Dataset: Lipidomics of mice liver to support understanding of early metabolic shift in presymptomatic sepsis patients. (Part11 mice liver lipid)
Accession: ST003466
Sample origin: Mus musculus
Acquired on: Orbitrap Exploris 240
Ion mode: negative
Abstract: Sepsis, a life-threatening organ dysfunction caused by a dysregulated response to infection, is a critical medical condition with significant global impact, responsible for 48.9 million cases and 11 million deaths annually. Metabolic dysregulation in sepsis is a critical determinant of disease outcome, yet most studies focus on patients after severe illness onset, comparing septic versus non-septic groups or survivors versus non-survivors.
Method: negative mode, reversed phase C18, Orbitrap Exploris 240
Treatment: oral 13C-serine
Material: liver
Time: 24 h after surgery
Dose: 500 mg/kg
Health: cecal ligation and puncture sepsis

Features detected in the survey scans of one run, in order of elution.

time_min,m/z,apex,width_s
10.54,956.456,1.2e5,15
10.54,1146.198,1.2e5,12
10.54,997.504,1.0e5,13
10.54,1058.474,9.9e4,12
10.54,1064.489,9.3e4,14
10.54,967.494,8.4e4,13
10.54,1164.122,8.2e4,14
10.54,1224.398,7.9e4,7
10.54,1230.418,7.4e4,8
10.54,972.440,6.3e4,3
10.54,1050.448,6.1e4,7
10.55,1106.109,2.7e5,16
10.55,1094.442,2.6e5,17
10.55,948.456,1.5e5,16
10.55,1101.463,1.0e5,18
10.55,1168.118,7.6e4,5
10.55,805.578,7.3e4,8
10.55,1023.450,7.3e4,17
10.55,1167.121,6.4e4,16
10.55,1016.427,6.3e4,8
10.55,514.164,5.9e4,8
10.56,908.467,1.2e5,16
10.56,1010.477,1.0e5,17
10.57,1145.198,1.2e5,10
10.57,543.224,6.7e4,8
10.57,1038.490,6.0e4,8
10.58,1104.111,2.1e5,17
10.58,306.937,1.4e5,13
10.58,861.544,1.2e5,7
10.58,495.244,6.2e4,9
10.58,1139.231,5.8e4,7
10.59,922.512,1.2e5,9
10.59,504.135,1.2e5,34
10.59,608.331,6.2e4,11
10.59,960.473,6.2e4,9
10.60,990.500,7.6e4,9
10.62,860.541,2.0e5,10
10.62,652.513,1.1e5,9
10.62,653.517,7.6e4,7
10.64,584.526,2.7e5,12
10.64,565.281,8.2e4,35
10.65,574.497,1.4e5,12
10.66,601.516,9.9e4,11
10.67,257.819,1.5e5,154
10.67,586.533,8.7e4,12
10.69,576.499,5.9e4,10
10.71,585.529,1.5e5,13
10.73,205.840,2.7e5,146
10.74,215.868,3.0e5,31
10.74,239.949,2.7e5,3
10.74,225.897,2.3e5,3
10.74,217.866,1.9e5,31
10.74,352.854,9.1e4,3
10.74,205.988,7.9e4,3
10.74,241.946,7.9e4,3
10.74,227.894,6.6e4,3
10.74,252.927,6.0e4,10
10.75,804.559,5.7e4,9
10.80,868.606,7.0e4,15
10.81,259.816,6.0e4,114
10.84,274.960,8.2e4,19
10.85,778.338,1.7e5,11
10.85,255.822,1.4e5,155
10.85,308.908,9.9e4,55
10.85,503.140,5.9e4,16
10.85,348.984,5.9e4,17
10.85,535.289,5.7e4,24
10.86,776.340,1.5e5,11
10.86,261.892,1.4e5,45
10.86,930.456,1.1e5,13
10.86,786.370,9.0e4,9
10.86,764.580,8.4e4,12
10.86,246.965,7.3e4,17
10.86,257.955,6.4e4,21
10.86,1200.398,5.6e4,10
10.87,777.473,1.7e5,9
10.87,211.949,6.2e4,20
10.88,1008.470,1.9e5,12
10.88,840.507,1.7e5,11
10.88,204.974,1.7e5,152
10.88,254.957,1.5e5,41
10.88,271.007,1.4e5,35
10.88,862.485,1.3e5,12
10.88,1138.431,1.0e5,11
10.88,946.501,1.0e5,13
10.88,705.512,9.7e4,8
10.88,1076.460,9.2e4,13
10.88,926.600,6.2e4,11
10.88,1024.447,5.9e4,12
10.90,818.591,2.2e5,13
10.90,800.497,2.1e5,12
10.90,1002.454,1.5e5,11
10.90,773.499,1.3e5,7
10.90,827.512,1.2e5,12
10.90,826.500,1.2e5,13
10.90,465.247,8.9e4,15
10.90,1071.445,8.9e4,11
10.90,313.054,8.3e4,49
10.90,946.438,7.0e4,11
10.90,857.523,7.0e4,11
10.91,203.087,9.6e4,14
10.91,894.487,7.4e4,13
10.91,1486.085,6.8e4,9
10.91,805.534,6.8e4,9
10.91,956.457,6.1e4,11
10.91,905.516,5.9e4,11
10.91,998.445,5.8e4,13
10.92,802.497,9.2e4,11
10.92,841.510,8.8e4,11
10.92,203.082,6.1e4,9
10.92,1001.452,6.0e4,11
10.93,924.594,3.2e5,13
10.93,986.564,1.7e5,12
10.93,1054.551,1.2e5,13
10.93,819.594,1.2e5,13
10.93,1070.442,1.2e5,12
10.93,801.500,1.1e5,11
10.93,992.580,1.0e5,13
10.93,868.485,8.1e4,12
10.93,742.626,7.2e4,11
10.93,947.507,6.9e4,11
10.93,876.520,6.5e4,11
10.93,1025.161,6.0e4,10
10.93,225.002,5.9e4,17
10.94,252.997,2.0e5,21
10.94,941.488,2.0e5,12
10.94,607.328,1.8e5,19
10.94,904.511,1.3e5,12
10.94,491.359,9.3e4,13
10.94,972.498,6.8e4,13
10.94,914.565,5.9e4,13
10.94,297.003,5.8e4,15
10.94,467.190,5.5e4,11
10.95,228.960,1.9e5,46
10.95,846.577,1.1e5,12
10.95,271.921,6.5e4,20
10.95,222.028,6.1e4,17
10.96,502.138,2.0e5,21
10.96,229.920,1.6e5,42
10.96,492.109,1.4e5,40
10.96,231.918,1.2e5,38
10.96,987.567,9.3e4,13
10.96,908.569,6.2e4,13
11.00,769.557,1.3e5,13
11.02,223.840,6.9e4,52
11.02,842.533,5.6e4,7
11.03,263.889,9.5e4,50
11.03,303.939,7.5e4,55
11.05,209.834,9.1e4,98
11.08,791.599,7.1e4,17
11.11,200.859,1.1e5,3
11.12,790.596,1.4e5,17
11.19,804.553,1.5e5,12
11.20,200.859,1.1e5,3
11.21,844.607,1.3e5,18
11.22,868.607,2.2e5,12
11.32,776.559,9.0e4,14
11.35,228.846,6.4e4,101
11.36,200.859,1.2e5,3
11.36,352.854,6.0e4,5
11.38,977.152,6.7e4,9
11.53,200.859,7.0e4,5
11.55,800.340,1.2e5,12
11.57,780.554,3.0e5,13
11.57,801.473,7.6e4,10
11.57,810.369,5.9e4,11
11.70,792.554,3.2e5,13
11.71,912.593,7.6e4,12
11.75,793.558,1.7e5,12
11.75,502.859,1.4e5,159
11.75,836.541,9.7e4,13
11.78,898.514,6.1e4,9
11.81,310.870,6.5e4,124
11.81,486.882,6.1e4,106
11.87,818.531,6.1e4,13
11.89,882.622,2.5e5,15
11.91,249.978,2.4e5,3
11.91,352.854,1.4e5,5
11.91,239.949,1.2e5,3
11.91,420.841,7.0e4,3
11.91,225.799,6.9e4,3
11.91,305.936,5.6e4,15
11.92,221.889,6.5e4,25
11.98,570.846,1.5e5,157
11.99,829.643,2.8e5,14
12.01,906.622,1.2e5,13
12.02,803.628,3.0e5,13
12.02,782.561,7.3e4,13
12.04,297.869,5.9e4,134
12.04,848.542,5.8e4,11
12.05,776.560,8.7e4,11
12.06,816.612,7.2e4,13
12.14,806.592,2.3e5,15
12.18,321.904,1.0e5,172
12.23,446.846,5.6e4,129
12.31,218.817,6.8e4,96
12.33,352.854,1.0e5,3
12.33,200.859,6.2e4,7
12.35,418.894,6.0e4,150
12.37,434.872,1.5e5,152
